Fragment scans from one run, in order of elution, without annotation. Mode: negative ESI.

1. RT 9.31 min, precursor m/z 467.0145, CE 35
mz <- c(68.9953, 92.9953, 94.9944, 112.9849, 170.9869, 252.9883, 280.9831, 290.9855, 300.9894, 302.9857)
intensity <- c(55, 49, 47, 100, 67, 59, 52, 50, 57, 75)

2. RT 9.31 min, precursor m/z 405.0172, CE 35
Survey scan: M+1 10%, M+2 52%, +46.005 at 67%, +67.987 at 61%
mz <- c(68.9952, 92.9952, 112.9849, 190.9921, 228.9885, 240.9883, 260.9945, 276.9888, 278.9850, 281.0006)
intensity <- c(17, 20, 16, 17, 18, 100, 67, 16, 27, 40)

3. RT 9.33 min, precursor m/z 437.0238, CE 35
mz <- c(68.9953, 112.9849, 152.9955, 216.9886, 222.9986, 240.9886, 252.9883, 272.9946, 290.9852, 293.0010)
intensity <- c(37, 78, 45, 51, 37, 40, 98, 100, 48, 52)

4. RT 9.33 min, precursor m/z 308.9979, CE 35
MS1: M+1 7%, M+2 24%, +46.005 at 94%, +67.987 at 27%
mz <- c(92.9953, 96.9596, 116.9951, 130.9920, 154.9921, 204.9885, 224.9947, 240.9884, 245.0018, 268.9837)
intensity <- c(8, 8, 12, 10, 10, 100, 20, 13, 8, 9)

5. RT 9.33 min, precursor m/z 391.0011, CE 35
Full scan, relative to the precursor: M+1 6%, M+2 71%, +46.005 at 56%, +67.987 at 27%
mz <- c(92.9952, 112.9849, 116.9951, 128.9960, 146.9603, 170.9867, 178.9922, 216.9883, 244.9833, 266.9850)
intensity <- c(46, 40, 41, 40, 41, 51, 38, 94, 37, 100)

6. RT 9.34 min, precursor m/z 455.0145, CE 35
mz <- c(68.9953, 112.9849, 116.9278, 170.9867, 240.9885, 268.9828, 278.9852, 290.9855, 306.9799, 310.9922)
intensity <- c(57, 97, 46, 67, 76, 39, 41, 100, 43, 40)

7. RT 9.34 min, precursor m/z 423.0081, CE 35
mz <- c(92.9952, 112.9850, 128.9961, 130.9919, 170.9867, 174.8634, 228.9887, 278.9851, 298.9916, 314.9861)
intensity <- c(43, 53, 36, 39, 43, 47, 51, 100, 53, 39)

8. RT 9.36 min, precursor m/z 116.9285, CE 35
mz <- c(73.0290, 99.9252, 116.9279)
intensity <- c(2, 100, 61)

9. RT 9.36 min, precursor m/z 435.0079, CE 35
mz <- c(78.9586, 92.9952, 112.9849, 152.9952, 170.9866, 240.9884, 250.9929, 266.9858, 268.9834, 290.9851)
intensity <- c(34, 24, 34, 100, 30, 29, 20, 16, 25, 37)

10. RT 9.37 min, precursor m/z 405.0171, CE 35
mz <- c(68.9953, 92.9952, 108.9901, 228.9887, 240.9885, 260.9947, 276.9884, 278.9849, 281.0009, 324.9898)
intensity <- c(16, 17, 20, 16, 100, 66, 17, 26, 46, 18)

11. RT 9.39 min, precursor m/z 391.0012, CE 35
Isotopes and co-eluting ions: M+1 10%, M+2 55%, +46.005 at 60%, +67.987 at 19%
mz <- c(92.9952, 116.9952, 146.9867, 174.9553, 216.9884, 244.9836, 264.9888, 266.9851, 286.9921, 302.9854)
intensity <- c(22, 28, 23, 31, 57, 26, 23, 100, 27, 24)

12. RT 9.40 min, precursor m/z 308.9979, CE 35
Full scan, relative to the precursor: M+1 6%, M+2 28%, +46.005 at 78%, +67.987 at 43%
mz <- c(92.9952, 116.9950, 130.9921, 154.9918, 204.9884, 224.9949, 228.9889, 240.9886, 268.9837, 308.9970)
intensity <- c(18, 15, 8, 13, 100, 20, 8, 14, 10, 9)

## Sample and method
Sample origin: Homo sapiens
Mass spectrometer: Thermo Orbitrap Fusion Lumos Tribrid
Sample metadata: time: day 28 after CAR T infusion; treatment: CD19 CAR T cell therapy; material: bone marrow serum; clinical group: leukemia, short-term responder to CD19 CAR T therapy; method: reversed-phase negative; sample source: Bone marrow serum
Project: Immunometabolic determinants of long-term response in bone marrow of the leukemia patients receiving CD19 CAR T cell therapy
